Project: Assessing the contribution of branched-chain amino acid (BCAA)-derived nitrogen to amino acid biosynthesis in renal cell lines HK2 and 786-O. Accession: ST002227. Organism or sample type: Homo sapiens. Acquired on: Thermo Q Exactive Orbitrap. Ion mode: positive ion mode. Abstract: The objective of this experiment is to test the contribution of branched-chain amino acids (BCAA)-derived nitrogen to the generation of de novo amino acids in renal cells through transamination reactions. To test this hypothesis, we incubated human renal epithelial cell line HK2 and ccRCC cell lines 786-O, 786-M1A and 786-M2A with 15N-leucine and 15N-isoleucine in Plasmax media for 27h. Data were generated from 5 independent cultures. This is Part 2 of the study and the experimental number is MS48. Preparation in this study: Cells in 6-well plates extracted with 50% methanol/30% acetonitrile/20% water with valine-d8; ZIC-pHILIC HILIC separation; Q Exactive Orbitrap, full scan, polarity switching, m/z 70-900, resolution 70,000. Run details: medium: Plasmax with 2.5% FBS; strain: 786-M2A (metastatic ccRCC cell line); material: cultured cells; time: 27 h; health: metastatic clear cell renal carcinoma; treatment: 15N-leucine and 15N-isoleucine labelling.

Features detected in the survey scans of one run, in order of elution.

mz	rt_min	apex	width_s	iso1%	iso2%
233.149	9.05	8.4e4	23	-	-
279.158	9.07	4.4e5	131	-	-
420.014	9.07	4.1e5	22	-	-
316.283	9.07	2.6e5	121	-	-
189.030	9.07	2.4e5	18	-	-
692.024	9.07	1.4e5	9	-	-
277.198	9.07	1.4e5	107	-	-
215.023	9.07	1.1e5	17	-	-
612.180	9.07	9.3e4	62	-	-
171.120	9.07	8.7e4	13	-	-
570.178	9.09	2.1e5	18	-	-
126.035	9.09	1.8e5	15	-	-
567.009	9.09	1.4e5	19	-	-
247.226	9.09	1.1e5	17	-	-
226.106	9.09	9.2e4	27	-	-
154.086	9.09	8.6e4	15	-	-
106.086	9.11	5.3e5	22	-	-
441.996	9.11	2.2e5	24	-	-
244.117	9.11	1.3e5	94	-	-
588.992	9.11	1.3e5	23	-	-
196.063	9.11	1.0e5	14	-	-
217.069	9.13	1.5e5	34	-	-
180.101	9.13	9.8e4	15	-	-
102.074	9.13	9.7e4	22	-	-
233.914	9.15	1.0e6	80	-	-
103.955	9.15	3.3e5	86	-	-
283.164	9.15	1.2e5	100	-	-
158.096	9.15	9.3e4	19	-	-
252.996	9.17	5.7e5	128	-	-
316.981	9.17	3.0e5	28	-	-
147.983	9.17	1.9e5	84	-	-
251.175	9.17	1.5e5	111	-	-
129.077	9.17	1.2e5	94	-	-
356.974	9.17	9.1e4	12	-	-
133.080	9.20	1.1e6	4	-	-
332.998	9.20	2.9e5	118	-	-
343.152	9.20	2.6e5	10	-	-
463.977	9.20	1.9e5	12	-	-
202.180	9.20	1.5e5	118	-	-
178.107	9.20	9.6e4	32	-	-
95.060	9.22	1.1e5	23	-	-
246.133	9.22	1.0e5	102	-	-
176.091	9.22	9.7e4	10	-	-
157.170	9.24	7.2e5	126	-	-
335.094	9.24	3.9e5	13	-	-
114.055	9.24	2.6e5	14	-	-
209.978	9.24	2.1e5	13	-	-
240.170	9.24	1.6e5	107	-	-
129.138	9.24	1.6e5	93	-	-
189.086	9.24	1.3e5	9	-	-
199.180	9.24	1.1e5	23	-	-
109.101	9.24	1.1e5	18	-	-
275.949	9.24	1.0e5	10	-	-
128.143	9.24	9.5e4	102	-	-
86.060	9.26	8.4e5	89	-	-
203.052	9.26	6.0e5	13	-	-
236.112	9.26	2.3e5	93	-	-
220.181	9.26	1.9e5	120	-	-
230.095	9.26	1.6e5	9	-	-
123.040	9.26	1.4e5	72	-	-
173.092	9.26	1.3e5	15	-	-
338.265	9.26	1.1e5	5	-	-
94.065	9.26	1.1e5	114	-	-
136.105	9.26	9.5e4	69	-	-
227.102	9.28	1.7e5	24	-	-
237.195	9.28	1.5e5	66	-	-
112.120	9.28	1.5e5	15	-	-
128.953	9.30	4.7e5	15	-	-
416.054	9.30	3.2e5	6	-	-
418.051	9.30	2.5e5	10	-	-
131.081	9.32	3.7e5	21	-	-
376.268	9.32	3.6e5	9	-	-
88.075	9.34	6.2e5	8	-	-
142.159	9.36	3.7e5	135	-	-
114.127	9.39	9.1e5	16	-	-
236.149	9.39	2.5e5	13	-	-
130.159	9.43	6.7e5	132	-	-
344.167	9.43	6.0e5	5	-	-
264.142	9.43	2.2e5	7	-	-
87.078	9.45	8.6e5	10	-	-
115.050	9.45	3.5e5	20	-	-
235.024	9.47	6.4e5	12	-	-
673.297	9.49	6.0e5	7	-	-
622.247	9.51	8.0e5	9	-	-
520.247	9.51	4.0e5	10	-	-
91.988	9.51	2.5e5	25	-	-
98.982	9.53	3.5e5	11	-	-
646.280	9.55	6.4e5	7	-	-
748.279	9.59	9.7e5	15	-	-
98.984	9.59	9.5e5	4	-	-
291.130	9.59	8.0e5	14	-	-
553.166	9.61	1.0e6	11	-	-
482.403	9.61	2.5e5	28	-	-
665.743	9.63	1.1e6	6	-	-
537.695	9.63	9.4e5	10	-	-
517.216	9.63	5.1e5	7	-	-
132.120	9.68	1.0e6	5	-	-
440.059	9.68	8.5e5	9	-	-
125.000	9.68	7.6e5	5	-	-
451.186	9.68	4.8e5	6	-	-
